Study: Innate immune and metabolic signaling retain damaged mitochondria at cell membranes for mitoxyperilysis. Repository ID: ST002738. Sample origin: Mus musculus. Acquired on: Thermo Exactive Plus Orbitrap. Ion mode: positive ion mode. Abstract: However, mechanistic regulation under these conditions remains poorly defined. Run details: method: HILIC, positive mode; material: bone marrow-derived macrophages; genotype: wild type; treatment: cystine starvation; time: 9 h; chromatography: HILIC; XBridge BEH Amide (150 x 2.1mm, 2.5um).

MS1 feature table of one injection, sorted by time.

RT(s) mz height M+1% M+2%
1106 545.9801 6.3e5 - -
1106 381.9731 6.1e5 - -
1106 791.9856 5.9e5 - -
1106 277.9881 5.7e5 - -
1106 817.5023 5.7e5 55 -
1106 694.4978 5.6e5 - -
1106 318.1503 4.8e5 - -
1106 776.4998 4.7e5 - -
1106 212.0428 4.2e5 - -
1106 596.4750 2.6e5 - -
1106 888.9958 2.3e5 - -
1106 517.0865 2.1e5 - -
1108 748.9894 1.0e6 - -
1108 871.9939 9.8e5 37 53
1108 764.0213 4.6e5 - -
1108 770.5078 3.7e5 - -
1108 847.9934 3.5e5 - -
1108 269.0463 2.8e5 - -
1111 269.1140 8.2e5 - -
1111 748.9497 3.0e5 - -
1113 789.9918 1.0e6 44 -
1113 656.9472 4.7e5 - -
1113 354.0082 3.4e5 - -
1113 708.9904 3.3e5 - -
1113 789.9507 2.7e5 - -
1113 597.5113 2.5e5 - -
1115 830.9932 1.1e6 - -
1115 677.9748 6.1e5 69 -
1115 718.9768 5.1e5 51 -
1115 759.9775 3.8e5 61 -
1115 455.2282 3.2e5 - -
1115 84.1235 3.0e5 - -
1115 666.9483 3.0e5 - -
1115 830.9529 2.8e5 - -
1115 806.9939 2.7e5 - -
1115 326.9820 2.4e5 - -
1115 663.9865 2.4e5 - -
1115 841.9789 2.2e5 90 -
1115 447.0193 2.2e5 - -
1118 595.9737 1.0e6 - -
1118 268.8818 7.9e5 - -
1118 625.9843 7.3e5 - -
1118 666.9864 7.3e5 39 -
1118 567.9883 6.7e5 - -
1118 91.6222 5.2e5 - -
1118 831.4954 4.5e5 - -
1118 104.9640 4.1e5 - -
1118 762.5176 3.8e5 - -
1118 637.4760 3.7e5 - -
1118 607.0042 3.3e5 - -
1118 584.9457 3.2e5 - -
1118 186.9276 2.8e5 - -
1118 690.9908 2.5e5 - -
1120 346.0401 1.4e6 - -
1120 60.0446 1.3e6 - -
1120 707.9881 9.5e5 - -
1120 513.0128 7.8e5 - -
1120 368.0221 6.8e5 - -
1120 436.0111 5.9e5 - -
1120 491.0307 5.3e5 - -
1120 544.4833 3.2e5 67 -
1120 689.0059 3.2e5 - -
1120 554.9717 3.1e5 - -
1120 639.0132 2.9e5 - -
1122 101.0960 1.5e6 - -
1122 74.0964 1.4e6 - -
1122 234.0456 1.1e6 - -
1122 212.0639 7.0e5 - -
1122 398.0513 6.7e5 - -
1122 499.9829 2.8e5 - -
1124 246.1806 1.6e6 - -
1124 454.1505 1.3e6 - -
1124 290.1442 1.2e6 - -
1124 372.1472 1.1e6 - -
1124 536.1539 7.3e5 - -
1124 618.1558 6.6e5 - -
1124 700.1582 5.9e5 - -
1124 526.9876 3.8e5 - -
1124 649.9916 3.6e5 - -
1124 187.0623 3.1e5 - -
1124 782.1603 2.6e5 - -
1124 90.6390 2.6e5 - -
1127 268.1627 8.2e5 - -
1127 636.9739 7.2e5 - -
1127 667.4877 5.1e5 - -
1127 625.9464 3.6e5 - -
1127 268.9502 3.3e5 - -
1127 412.1058 3.0e5 - -
1127 245.1896 2.8e5 - -
1127 89.5067 2.6e5 - -
1129 736.9708 3.3e6 18 33
1129 818.9736 3.3e6 25 30
1129 326.9562 2.0e6 - -
1129 82.9448 1.1e6 - -
1129 831.9934 4.9e5 - -
1129 162.9508 4.5e5 - -
1129 708.4904 3.7e5 - -
1129 749.4907 3.4e5 133 -
1129 689.9696 3.3e5 - -
1129 253.9737 3.3e5 - -
